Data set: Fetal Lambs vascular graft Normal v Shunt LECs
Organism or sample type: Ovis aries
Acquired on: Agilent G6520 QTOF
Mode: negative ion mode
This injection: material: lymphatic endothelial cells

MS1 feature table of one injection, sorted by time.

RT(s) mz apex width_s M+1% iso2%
72 291.202 1.3e3 10 - -
74 199.170 2.0e3 45 - -
77 235.003 3.1e3 5 20 -
77 194.879 1.7e3 13 - -
78 410.853 1.9e3 37 - -
78 243.969 1.5e3 25 - -
80 227.201 1.8e3 19 - -
82 302.988 2.4e3 41 - -
82 422.845 1.4e3 46 - -
83 192.882 1.7e3 40 - -
83 291.199 1.7e3 41 - -
85 170.832 1.6e3 54 - -
85 182.964 1.5e3 43 - -
87 151.055 4.4e3 41 - -
87 228.934 1.5e3 30 - -
88 284.266 1.7e3 16 - -
89 235.009 4.0e3 10 - -
89 408.860 1.8e3 38 29 -
89 438.854 1.4e3 23 - -
89 256.898 1.3e3 31 - -
90 254.903 1.5e3 9 - -
91 196.876 1.5e3 41 - -
91 228.937 1.4e3 16 - -
92 227.200 1.7e3 27 - -
92 216.925 1.5e3 44 - -
92 280.235 1.4e3 45 - -
93 179.014 3.2e3 43 - -
93 276.946 1.5e3 30 - -
93 252.904 1.5e3 52 - -
93 412.841 1.4e3 10 - -
93 218.926 1.3e3 19 - -
94 311.169 1.6e3 43 - -
95 194.938 1.5e3 31 - -
96 256.235 2.2e3 37 - -
96 1016.987 2.0e3 41 - -
96 325.184 1.9e3 41 - -
96 265.148 1.5e3 49 - -
97 244.965 3.7e3 42 - -
97 201.112 1.7e3 42 - -
98 187.009 1.9e3 41 - -
98 202.027 1.4e3 39 - -
98 438.856 1.3e3 16 - -
99 143.107 4.0e3 42 - -
99 129.091 1.3e3 42 - -
101 194.878 2.1e3 27 - -
102 300.991 4.1e3 41 - -
102 958.973 2.0e3 41 - -
102 305.217 1.7e3 43 - -
102 304.987 1.7e3 40 - -
102 978.979 1.6e3 41 - -
102 350.309 1.5e3 9 - -
102 242.177 1.5e3 7 - -
102 276.948 1.4e3 10 - -
103 350.304 1.6e3 6 - -
103 396.346 1.4e3 5 - -
104 235.180 2.4e3 9 - -
104 278.943 1.5e3 34 - -
105 256.237 1.8e3 17 - -
105 846.597 1.5e3 7 34 -
105 852.584 1.4e3 8 49 80
105 428.337 1.3e3 6 - -
106 818.585 3.3e3 7 37 63
106 866.588 2.7e3 6 44 97
106 115.076 1.9e3 42 - -
106 840.572 1.9e3 6 53 95
106 870.594 1.5e3 9 57 33
106 406.865 1.3e3 8 - -
108 792.563 1.9e3 7 63 68
109 616.470 1.9e3 4 - -
110 233.047 2.8e3 8 - -
111 747.561 2.8e3 6 - -
111 247.056 1.6e3 11 - -
111 178.976 1.6e3 14 - -
113 204.913 3.1e3 15 - -
113 162.970 1.3e3 10 - -
114 334.895 1.4e3 15 - -
115 154.947 3.6e3 15 - -
115 294.903 3.3e3 13 - -
115 228.932 3.0e3 13 - -
115 116.963 2.5e3 58 - -
115 400.793 1.4e3 13 - -
115 134.875 1.4e3 35 - -
116 172.958 5.0e3 14 - -
116 263.096 2.7e3 10 - -
116 176.985 1.8e3 17 - -
117 281.106 2.0e3 18 - -
118 866.006 4.1e3 26 - -
118 206.973 4.1e3 11 - -
119 178.979 1.7e3 12 - -
120 540.329 1.4e3 11 - -
121 582.368 2.7e3 10 - -
121 554.345 2.0e3 9 - -
121 568.361 1.5e3 8 33 -
121 580.351 1.5e3 7 - -
122 371.134 3.9e3 5 - -
122 748.562 2.4e3 17 - -
122 433.302 2.3e3 17 37 -
122 581.357 1.3e3 10 - -
123 341.110 4.0e3 14 - -
123 203.053 3.3e3 18 - -
123 339.109 1.9e3 6 - -
123 197.022 1.4e3 20 - -
124 243.050 3.8e3 6 - -
124 192.993 3.7e3 25 - -
124 101.024 2.6e3 27 - -
124 398.833 1.7e3 12 - -
125 747.564 4.5e3 17 - -
125 302.101 3.8e3 13 - -
125 71.014 2.7e3 26 - -
125 328.117 2.3e3 17 - -
125 165.074 1.8e3 13 - -
125 407.209 1.7e3 14 - -
125 183.025 1.5e3 21 - -
125 308.294 1.4e3 13 - -
125 297.047 1.3e3 12 - -
126 261.059 3.4e3 12 - -
126 318.098 3.4e3 9 - -
126 85.030 2.7e3 21 - -
126 165.040 2.5e3 11 - -
126 472.178 2.3e3 6 - -
126 178.087 2.2e3 33 - -
126 153.017 2.1e3 14 - -
126 256.095 2.1e3 14 - -
126 313.078 1.9e3 8 - -
126 398.326 1.8e3 17 - -
126 261.130 1.7e3 22 - -
126 665.214 1.5e3 12 - -
126 224.062 1.4e3 6 - -
126 87.009 1.3e3 13 - -
127 152.044 3.4e3 19 - -
127 223.028 3.2e3 16 - -
127 414.322 3.1e3 14 - -
127 580.523 2.8e3 13 43 -
127 143.035 2.8e3 30 - -
127 415.313 2.5e3 9 - -
127 436.159 2.1e3 13 - -
127 776.570 1.7e3 14 - -
127 353.325 1.4e3 17 - -
127 461.312 1.4e3 17 - -
127 373.289 1.3e3 8 - -
127 149.005 1.3e3 9 - -
128 88.041 5.1e3 15 - -
128 334.310 5.0e3 18 - -
128 125.026 3.9e3 18 - -
128 804.580 3.8e3 15 64 56
128 242.176 3.7e3 18 - -
128 582.520 3.3e3 14 39 -
128 778.564 2.4e3 13 58 29
128 870.607 2.4e3 14 - -
128 412.340 2.2e3 18 - -
128 423.271 2.2e3 11 - -
128 397.329 2.2e3 7 - -
128 117.019 2.2e3 16 - -
128 463.314 2.2e3 19 - -
128 332.109 2.1e3 9 - -
128 676.625 2.0e3 19 - -
128 366.303 1.7e3 20 - -
128 802.566 1.6e3 11 57 -
128 121.043 1.5e3 8 - -
128 285.220 1.5e3 23 - -
128 687.537 1.4e3 15 - -
128 341.304 1.4e3 18 - -
128 828.579 1.3e3 15 62 -
128 880.601 1.3e3 7 - -
129 616.471 3.4e3 18 44 -
129 852.589 3.2e3 15 54 86
129 364.357 2.8e3 18 - -
129 816.574 2.8e3 13 66 -
129 790.567 2.7e3 12 62 -
129 263.040 2.1e3 10 - -
129 597.525 2.0e3 11 43 -
129 826.565 1.9e3 14 52 -
129 431.175 1.8e3 16 - -
129 776.562 1.7e3 10 - -
129 777.570 1.5e3 15 - -
129 522.518 1.5e3 19 40 -
129 850.585 1.5e3 16 72 -
129 445.351 1.4e3 10 - -
129 759.563 1.4e3 17 - -
129 857.661 1.3e3 10 - -
129 693.644 1.3e3 13 - -
130 866.591 4.9e3 13 55 -
130 352.321 4.5e3 19 - -
130 844.603 4.3e3 14 54 -
130 690.635 3.6e3 19 51 -
130 840.574 3.4e3 13 57 90
130 437.289 2.9e3 16 35 -
130 830.593 2.2e3 13 58 -
130 303.231 2.1e3 19 - -
130 594.519 2.0e3 15 - -
130 838.568 1.9e3 11 49 -
130 401.309 1.8e3 10 - -
130 832.607 1.7e3 12 51 -
130 396.840 1.6e3 25 - -
130 394.845 1.6e3 25 - -
130 1040.037 1.6e3 28 - -
130 631.621 1.5e3 19 - -
130 775.587 1.5e3 12 - -
130 664.618 1.4e3 16 - -
130 399.311 1.3e3 15 - -
